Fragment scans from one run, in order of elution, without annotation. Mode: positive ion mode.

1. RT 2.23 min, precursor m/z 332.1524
mz 149.0607 abund 100 | mz 105.0349 abund 18 | mz 150.0643 abund 10

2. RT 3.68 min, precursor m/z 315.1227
mz 149.0605 abund 100 | mz 120.0820 abund 34 | mz 105.0346 abund 29 | mz 150.0630 abund 9

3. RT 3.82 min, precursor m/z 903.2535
mz 271.0599 abund 100 | mz 741.2020 abund 20 | mz 433.1121 abund 19 | mz 272.0644 abund 16 | mz 903.2557 abund 9 | mz 742.2018 abund 6 | mz 434.1155 abund 4

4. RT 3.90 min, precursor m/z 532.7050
mz 500.7059 abund 100 | mz 501.2070 abund 58 | mz 404.6631 abund 53 | mz 340.1403 abund 32 | mz 532.7027 abund 27 | mz 491.6999 abund 25 | mz 255.1060 abund 22 | mz 395.6533 abund 21 | mz 331.1352 abund 21 | mz 418.6594 abund 19 | mz 501.7097 abund 19 | mz 492.2022 abund 18 | mz 299.1248 abund 18 | mz 457.6877 abund 18 | mz 405.1622 abund 17 | mz 354.1396 abund 15 | mz 436.6606 abund 15 | mz 419.1607 abund 13 | mz 325.1326 abund 11 | mz 120.0811 abund 11 | mz 229.0933 abund 9 | mz 476.6994 abund 9

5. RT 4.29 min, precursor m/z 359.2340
mz 359.2329 abund 100 | mz 350.2283 abund 58 | mz 341.2216 abund 35 | mz 105.0339 abund 23 | mz 350.7314 abund 22 | mz 163.0771 abund 21 | mz 237.1467 abund 19 | mz 332.2211 abund 14 | mz 341.7230 abund 11 | mz 278.1799 abund 8 | mz 246.1585 abund 6 | mz 166.1584 abund 6 | mz 332.7185 abund 6 | mz 279.1836 abund 5 | mz 106.0403 abund 5 | mz 323.2131 abund 5 | mz 177.0551 abund 4 | mz 318.7159 abund 4 | mz 332.1949 abund 4

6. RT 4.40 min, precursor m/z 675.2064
mz 177.0552 abund 100 | mz 365.1370 abund 39 | mz 145.0295 abund 15 | mz 333.0655 abund 14 | mz 337.1045 abund 13 | mz 163.0759 abund 6 | mz 311.0929 abund 6 | mz 178.0650 abund 5 | mz 149.0618 abund 5 | mz 339.1160 abund 4

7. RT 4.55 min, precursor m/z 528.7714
mz 528.7728 abund 100 | mz 520.2741 abund 7 | mz 255.2114 abund 6 | mz 519.7588 abund 6 | mz 457.2049 abund 5 | mz 127.0368 abund 5 | mz 416.3603 abund 5 | mz 520.7639 abund 5

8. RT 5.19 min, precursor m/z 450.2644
mz 450.2637 abund 100 | mz 313.2036 abund 16 | mz 298.1803 abund 14 | mz 177.1526 abund 12 | mz 312.1945 abund 8 | mz 314.2118 abund 7 | mz 299.1863 abund 7 | mz 137.0614 abund 4 | mz 167.0728 abund 4 | mz 193.0885 abund 4 | mz 178.1572 abund 3 | mz 447.2907 abund 3

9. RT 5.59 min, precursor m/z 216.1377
mz 131.0496 abund 100 | mz 103.0558 abund 32 | mz 216.1383 abund 28 | mz 132.0509 abund 7 | mz 198.1097 abund 5 | mz 105.0442 abund 5 | mz 126.0879 abund 4

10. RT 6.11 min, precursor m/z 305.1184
mz 137.0620 abund 100 | mz 185.0588 abund 79 | mz 201.0561 abund 59 | mz 213.0561 abund 44 | mz 237.0448 abund 43 | mz 155.0476 abund 42 | mz 183.0409 abund 37 | mz 235.0316 abund 35 | mz 221.0103 abund 34 | mz 239.0243 abund 33 | mz 189.0559 abund 31 | mz 171.0454 abund 31 | mz 143.0465 abund 30 | mz 219.0334 abund 30 | mz 112.0759 abund 29 | mz 252.0314 abund 28 | mz 135.0466 abund 28 | mz 247.0246 abund 27 | mz 173.0595 abund 26 | mz 147.0224 abund 24 | mz 253.0274 abund 23 | mz 129.0701 abund 22

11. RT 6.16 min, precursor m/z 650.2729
mz 337.1057 abund 100 | mz 365.1373 abund 37 | mz 338.1100 abund 17 | mz 366.1439 abund 5

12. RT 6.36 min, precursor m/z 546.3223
mz 546.3233 abund 100 | mz 337.1097 abund 13 | mz 494.0107 abund 4 | mz 272.1338 abund 4 | mz 396.2538 abund 4 | mz 409.2632 abund 3

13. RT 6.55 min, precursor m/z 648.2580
mz 337.1050 abund 100 | mz 334.1423 abund 53 | mz 338.1090 abund 20 | mz 335.1450 abund 12 | mz 352.1516 abund 7

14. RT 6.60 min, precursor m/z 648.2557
mz 334.1419 abund 100 | mz 337.1057 abund 80 | mz 335.1459 abund 24 | mz 338.1085 abund 16 | mz 352.1512 abund 4

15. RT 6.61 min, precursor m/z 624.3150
mz 622.0289 abund 100 | mz 312.1602 abund 18 | mz 540.0062 abund 10 | mz 227.0712 abund 10

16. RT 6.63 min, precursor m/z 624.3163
mz 622.0290 abund 100 | mz 540.0071 abund 10 | mz 312.1599 abund 10 | mz 227.0717 abund 6 | mz 477.9898 abund 4

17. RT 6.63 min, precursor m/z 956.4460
mz 334.1418 abund 100 | mz 335.1459 abund 20 | mz 337.1049 abund 13

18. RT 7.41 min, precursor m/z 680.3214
mz 337.1050 abund 100 | mz 365.1367 abund 54 | mz 338.1111 abund 25 | mz 366.1368 abund 22 | mz 366.2021 abund 16 | mz 184.0732 abund 5 | mz 622.0307 abund 5 | mz 337.0418 abund 5

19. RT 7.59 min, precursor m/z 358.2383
mz 135.0436 abund 100 | mz 163.0752 abund 19 | mz 105.0349 abund 10 | mz 136.0465 abund 9 | mz 175.0745 abund 8 | mz 161.0592 abund 8 | mz 358.2404 abund 6 | mz 149.0614 abund 5 | mz 131.0510 abund 4

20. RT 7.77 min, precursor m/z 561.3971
mz 561.3973 abund 100 | mz 393.2134 abund 2

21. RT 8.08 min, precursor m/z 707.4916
mz 707.4897 abund 100 | mz 365.1357 abund 12 | mz 184.0730 abund 6

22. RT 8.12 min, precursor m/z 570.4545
mz 133.0863 abund 100 | mz 89.0607 abund 50 | mz 371.2312 abund 45 | mz 177.1120 abund 32 | mz 372.2307 abund 17 | mz 134.0895 abund 13 | mz 221.1402 abund 9 | mz 327.1998 abund 8 | mz 90.0645 abund 6

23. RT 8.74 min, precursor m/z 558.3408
mz 558.3379 abund 100 | mz 309.2793 abund 24 | mz 310.2841 abund 5

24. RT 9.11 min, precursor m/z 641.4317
mz 641.4341 abund 100 | mz 283.0912 abund 4

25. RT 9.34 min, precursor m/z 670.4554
mz 670.4562 abund 100 | mz 622.0317 abund 12 | mz 563.3815 abund 4 | mz 623.0316 abund 4

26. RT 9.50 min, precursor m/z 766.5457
mz 625.5195 abund 100 | mz 626.5232 abund 52 | mz 184.0744 abund 48 | mz 595.4723 abund 24 | mz 311.2581 abund 18 | mz 341.3047 abund 18 | mz 627.5311 abund 10 | mz 596.4700 abund 10 | mz 623.4995 abund 7 | mz 597.4815 abund 5 | mz 625.4324 abund 5 | mz 201.1603 abund 5 | mz 328.2630 abund 5 | mz 723.4957 abund 5 | mz 203.1857 abund 5 | mz 628.5388 abund 5 | mz 120.9668 abund 4 | mz 109.1029 abund 4 | mz 133.1027 abund 4

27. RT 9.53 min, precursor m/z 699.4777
mz 184.0735 abund 100 | mz 699.4756 abund 88 | mz 389.2567 abund 5 | mz 337.1041 abund 4

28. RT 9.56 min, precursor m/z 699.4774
mz 184.0745 abund 100 | mz 699.4780 abund 65 | mz 185.0776 abund 5

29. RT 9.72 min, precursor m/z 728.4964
mz 728.4971 abund 100 | mz 184.0752 abund 33 | mz 117.0936 abund 5 | mz 361.2763 abund 3 | mz 389.2428 abund 3 | mz 313.2032 abund 3 | mz 185.0776 abund 3 | mz 157.0990 abund 3 | mz 362.2742 abund 3 | mz 505.3424 abund 3 | mz 365.1460 abund 3

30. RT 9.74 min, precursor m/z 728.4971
mz 728.4976 abund 100 | mz 184.0729 abund 29 | mz 337.1048 abund 11 | mz 563.3809 abund 4 | mz 361.2692 abund 4 | mz 338.1052 abund 3 | mz 157.1033 abund 3 | mz 447.2893 abund 3 | mz 365.2655 abund 3 | mz 117.0902 abund 3 | mz 313.1978 abund 2

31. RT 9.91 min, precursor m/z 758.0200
mz 184.0743 abund 100 | mz 758.0210 abund 30 | mz 185.0773 abund 5

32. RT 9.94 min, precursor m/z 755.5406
mz 184.0739 abund 100 | mz 185.0786 abund 6

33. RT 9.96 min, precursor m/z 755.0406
mz 184.0743 abund 100 | mz 185.0772 abund 7

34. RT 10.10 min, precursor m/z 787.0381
mz 184.0746 abund 100 | mz 787.0413 abund 78 | mz 651.5392 abund 13 | mz 784.5868 abund 9 | mz 185.0777 abund 9 | mz 195.0017 abund 8 | mz 785.5237 abund 6

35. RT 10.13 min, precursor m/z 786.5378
mz 184.0745 abund 100 | mz 786.5389 abund 98 | mz 195.0042 abund 11 | mz 784.5845 abund 7 | mz 389.2515 abund 5 | mz 185.0765 abund 5 | mz 117.0924 abund 4 | mz 651.5346 abund 4

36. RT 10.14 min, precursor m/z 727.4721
mz 727.4703 abund 100 | mz 184.0739 abund 26 | mz 589.5197 abund 15 | mz 361.2763 abund 14 | mz 339.2871 abund 9 | mz 337.2782 abund 8 | mz 337.1044 abund 7 | mz 99.0823 abund 6 | mz 133.1006 abund 6 | mz 586.5297 abund 6

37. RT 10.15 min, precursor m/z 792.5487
mz 651.5353 abund 100 | mz 184.0744 abund 58 | mz 652.5403 abund 48 | mz 195.0027 abund 37 | mz 653.5464 abund 15 | mz 619.4706 abund 6 | mz 267.2677 abund 6 | mz 354.2798 abund 5 | mz 337.1042 abund 5

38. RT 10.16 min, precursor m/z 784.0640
mz 184.0743 abund 100 | mz 185.0743 abund 5

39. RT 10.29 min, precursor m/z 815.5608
mz 815.5567 abund 100 | mz 184.0749 abund 23 | mz 337.1046 abund 17 | mz 677.5563 abund 7 | mz 813.4640 abund 6 | mz 673.5190 abund 4 | mz 505.3388 abund 4 | mz 563.3777 abund 4 | mz 198.9756 abund 4 | mz 117.0935 abund 3 | mz 679.4597 abund 3 | mz 157.1024 abund 3 | mz 175.1374 abund 3 | mz 591.4938 abund 3 | mz 447.2994 abund 3 | mz 99.0832 abund 3 | mz 688.6341 abund 3 | mz 215.1465 abund 3 | mz 621.4143 abund 2 | mz 338.1112 abund 2 | mz 771.4981 abund 2

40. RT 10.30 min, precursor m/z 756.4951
mz 184.0740 abund 100 | mz 756.4913 abund 77 | mz 337.1099 abund 8 | mz 185.0779 abund 6

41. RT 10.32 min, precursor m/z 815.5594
mz 815.5584 abund 100 | mz 337.1068 abund 21 | mz 184.0755 abund 12 | mz 338.1075 abund 6 | mz 813.4659 abund 4 | mz 447.2898 abund 4 | mz 679.4567 abund 3 | mz 673.5145 abund 3 | mz 677.5654 abund 3 | mz 621.4205 abund 3 | mz 505.3376 abund 3 | mz 157.1091 abund 3 | mz 687.6296 abund 3 | mz 563.3760 abund 3 | mz 186.1261 abund 3 | mz 198.9781 abund 2 | mz 389.2521 abund 2 | mz 591.4969 abund 2 | mz 813.6171 abund 2 | mz 795.5505 abund 2 | mz 737.5055 abund 2 | mz 175.1364 abund 2

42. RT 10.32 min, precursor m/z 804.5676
mz 184.0743 abund 100 | mz 505.3360 abund 11 | mz 146.9816 abund 11 | mz 621.4846 abund 9 | mz 563.3715 abund 9 | mz 175.1323 abund 8 | mz 745.4761 abund 8 | mz 185.0775 abund 7 | mz 117.0926 abund 6 | mz 447.2973 abund 6 | mz 621.4219 abund 5 | mz 622.4875 abund 5 | mz 157.1030 abund 5 | mz 331.2122 abund 4 | mz 795.5376 abund 4

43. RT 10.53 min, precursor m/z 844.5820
mz 844.5789 abund 100 | mz 337.1059 abund 4 | mz 117.0913 abund 4 | mz 389.2529 abund 4 | mz 737.5042 abund 4 | mz 447.2947 abund 3 | mz 621.4185 abund 3 | mz 679.4584 abund 3 | mz 115.0772 abund 3 | mz 795.5477 abund 2 | mz 563.3677 abund 2 | mz 186.1257 abund 2 | mz 505.3355 abund 2 | mz 215.1423 abund 2 | mz 284.8153 abund 2 | mz 175.1336 abund 2 | mz 233.1765 abund 2 | mz 622.4294 abund 1 | mz 506.3370 abund 1 | mz 842.5574 abund 1 | mz 244.1648 abund 1

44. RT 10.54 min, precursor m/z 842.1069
mz 337.1036 abund 100 | mz 175.1334 abund 86 | mz 117.0926 abund 79 | mz 157.1046 abund 72 | mz 737.5010 abund 68 | mz 563.3729 abund 65 | mz 505.3383 abund 64 | mz 447.2986 abund 60 | mz 679.4535 abund 58 | mz 621.4127 abund 51 | mz 795.5457 abund 49 | mz 505.3138 abund 43 | mz 365.1376 abund 41 | mz 331.2045 abund 36 | mz 101.0967 abund 34 | mz 235.1600 abund 34

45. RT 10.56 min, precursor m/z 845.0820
mz 845.0840 abund 100 | mz 843.5789 abund 12 | mz 447.2908 abund 5 | mz 505.3355 abund 4 | mz 563.3778 abund 4 | mz 175.1323 abund 3 | mz 117.0904 abund 3 | mz 389.2473 abund 3 | mz 186.1199 abund 3 | mz 679.4682 abund 3 | mz 737.4951 abund 3 | mz 337.1067 abund 2 | mz 843.5093 abund 2 | mz 621.4106 abund 2 | mz 564.3765 abund 2 | mz 313.2020 abund 2 | mz 157.1094 abund 2 | mz 795.5483 abund 2

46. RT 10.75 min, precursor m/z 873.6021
mz 873.6012 abund 100 | mz 621.4142 abund 5 | mz 505.3347 abund 5 | mz 679.4663 abund 5 | mz 186.1258 abund 4 | mz 389.2515 abund 4 | mz 563.3856 abund 4 | mz 738.5032 abund 3 | mz 117.0915 abund 2 | mz 447.2921 abund 2 | mz 184.0751 abund 2 | mz 157.1188 abund 2 | mz 190.9031 abund 2 | mz 313.1965 abund 2 | mz 795.5342 abund 2 | mz 680.4554 abund 2

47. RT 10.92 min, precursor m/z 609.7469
mz 609.7504 abund 100 | mz 236.2397 abund 15 | mz 282.3137 abund 10 | mz 250.2597 abund 8 | mz 237.2408 abund 8 | mz 264.2679 abund 7 | mz 337.1096 abund 6 | mz 310.3132 abund 6 | mz 607.5242 abund 6

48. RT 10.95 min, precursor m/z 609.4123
mz 609.4119 abund 100 | mz 282.3153 abund 5 | mz 236.2352 abund 5 | mz 389.2437 abund 5 | mz 203.0527 abund 4 | mz 297.2882 abund 3

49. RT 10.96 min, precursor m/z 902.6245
mz 902.6228 abund 100 | mz 679.4553 abund 5 | mz 621.4250 abund 4 | mz 305.9789 abund 4 | mz 447.2977 abund 3 | mz 505.3278 abund 3 | mz 157.1061 abund 3 | mz 337.0956 abund 3 | mz 737.4984 abund 3 | mz 900.1470 abund 3 | mz 233.1768 abund 2 | mz 795.5367 abund 2 | mz 389.2537 abund 2 | mz 175.1346 abund 2 | mz 186.1252 abund 2 | mz 302.2083 abund 2 | mz 622.4093 abund 2

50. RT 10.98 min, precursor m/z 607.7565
mz 563.3726 abund 100 | mz 236.2381 abund 99 | mz 190.9016 abund 75 | mz 203.0558 abund 73 | mz 389.2513 abund 71 | mz 282.3088 abund 65 | mz 380.2508 abund 63 | mz 605.4189 abund 63 | mz 409.7587 abund 61 | mz 438.7947 abund 56 | mz 447.2932 abund 55

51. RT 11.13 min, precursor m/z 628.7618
mz 628.7611 abund 100 | mz 365.1367 abund 7 | mz 447.2894 abund 7 | mz 315.1192 abund 6 | mz 283.0906 abund 5 | mz 496.3338 abund 5 | mz 621.4182 abund 4 | mz 505.3342 abund 4 | mz 625.0370 abund 4 | mz 438.2848 abund 4

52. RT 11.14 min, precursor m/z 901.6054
mz 901.5961 abund 100 | mz 707.4548 abund 6 | mz 899.6265 abund 5 | mz 649.4188 abund 4 | mz 823.5430 abund 4 | mz 337.1050 abund 4 | mz 533.3272 abund 4 | mz 475.2905 abund 4 | mz 899.1345 abund 3 | mz 824.5506 abund 3 | mz 417.2439 abund 2 | mz 117.0909 abund 2 | mz 765.4805 abund 2

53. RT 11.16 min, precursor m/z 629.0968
mz 629.0954 abund 100 | mz 505.3367 abund 4 | mz 447.3003 abund 3 | mz 315.1216 abund 3 | mz 438.2872 abund 3 | mz 283.0986 abund 3 | mz 331.2089 abund 3 | mz 621.4111 abund 3 | mz 467.3105 abund 2 | mz 371.2424 abund 2 | mz 448.2974 abund 2 | mz 525.3418 abund 2

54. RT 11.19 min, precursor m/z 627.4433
mz 624.0373 abund 100 | mz 365.1361 abund 32 | mz 625.0394 abund 28 | mz 283.0950 abund 27 | mz 505.3386 abund 21 | mz 366.1412 abund 17 | mz 186.1248 abund 16 | mz 621.4153 abund 13 | mz 389.2517 abund 13 | mz 467.3103 abund 13 | mz 315.1196 abund 12 | mz 117.0928 abund 12 | mz 351.2248 abund 12 | mz 467.8066 abund 11 | mz 542.0066 abund 11 | mz 175.1350 abund 11 | mz 409.2711 abund 11 | mz 337.1032 abund 9

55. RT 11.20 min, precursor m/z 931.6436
mz 931.6405 abund 100 | mz 157.1053 abund 3 | mz 447.2871 abund 3 | mz 505.3328 abund 3 | mz 679.4608 abund 3 | mz 186.1263 abund 2 | mz 621.4313 abund 2 | mz 563.3760 abund 2 | mz 853.5800 abund 2 | mz 117.0903 abund 2 | mz 797.5398 abund 2 | mz 929.6781 abund 2

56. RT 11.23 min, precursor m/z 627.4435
mz 624.0316 abund 100 | mz 365.1345 abund 43 | mz 315.1336 abund 26 | mz 283.0950 abund 26 | mz 438.2918 abund 25 | mz 625.0394 abund 25 | mz 621.4205 abund 18 | mz 409.2712 abund 16 | mz 505.3365 abund 15 | mz 447.2961 abund 15 | mz 624.3721 abund 13 | mz 496.3199 abund 12 | mz 337.1086 abund 12 | mz 389.2551 abund 12 | mz 203.0528 abund 11 | mz 560.0250 abund 10 | mz 313.1048 abund 10 | mz 313.1966 abund 10 | mz 366.1416 abund 10 | mz 622.4108 abund 10 | mz 467.3038 abund 10 | mz 157.1208 abund 10

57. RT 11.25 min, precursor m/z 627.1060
mz 624.0299 abund 100 | mz 365.1360 abund 30 | mz 447.2968 abund 15 | mz 625.0314 abund 15 | mz 542.0107 abund 13 | mz 315.1259 abund 12 | mz 621.4188 abund 11 | mz 283.0930 abund 10 | mz 505.3348 abund 10 | mz 623.0288 abund 9 | mz 438.3007 abund 8 | mz 337.1017 abund 7 | mz 625.3310 abund 7 | mz 525.3538 abund 7 | mz 560.0081 abund 7

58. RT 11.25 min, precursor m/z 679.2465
mz 365.1361 abund 100 | mz 337.1059 abund 43 | mz 366.1410 abund 25 | mz 338.1127 abund 7 | mz 677.4108 abund 6 | mz 677.4666 abund 5

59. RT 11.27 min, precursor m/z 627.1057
mz 624.0333 abund 100 | mz 365.1382 abund 21 | mz 283.0955 abund 16 | mz 623.0341 abund 14 | mz 625.0397 abund 13 | mz 467.3071 abund 12 | mz 315.1169 abund 9 | mz 624.3737 abund 7 | mz 389.2550 abund 7 | mz 366.1378 abund 6 | mz 625.3916 abund 6 | mz 625.3019 abund 6 | mz 481.3265 abund 5

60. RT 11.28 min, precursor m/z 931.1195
mz 931.1210 abund 100 | mz 475.2865 abund 6 | mz 591.3784 abund 6 | mz 765.4958 abund 6 | mz 708.4708 abund 5 | mz 649.4114 abund 5 | mz 417.2478 abund 4 | mz 928.6425 abund 4 | mz 679.4698 abund 4 | mz 823.5453 abund 4 | mz 215.1471 abund 3 | mz 881.5825 abund 3 | mz 928.1475 abund 3 | mz 87.0436 abund 3 | mz 175.1340 abund 3 | mz 592.3686 abund 3 | mz 447.2977 abund 3

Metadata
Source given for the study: food metagenome
Mass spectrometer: maXis
Study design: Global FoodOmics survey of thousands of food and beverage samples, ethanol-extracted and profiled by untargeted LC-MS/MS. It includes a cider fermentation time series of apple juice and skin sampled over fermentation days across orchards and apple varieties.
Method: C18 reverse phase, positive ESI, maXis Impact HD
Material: food
Extract: ethanol-water
Data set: GFOP - Food - Plate1-26;28
Keywords: Food, Global FoodOmics, GFOP, Beverage
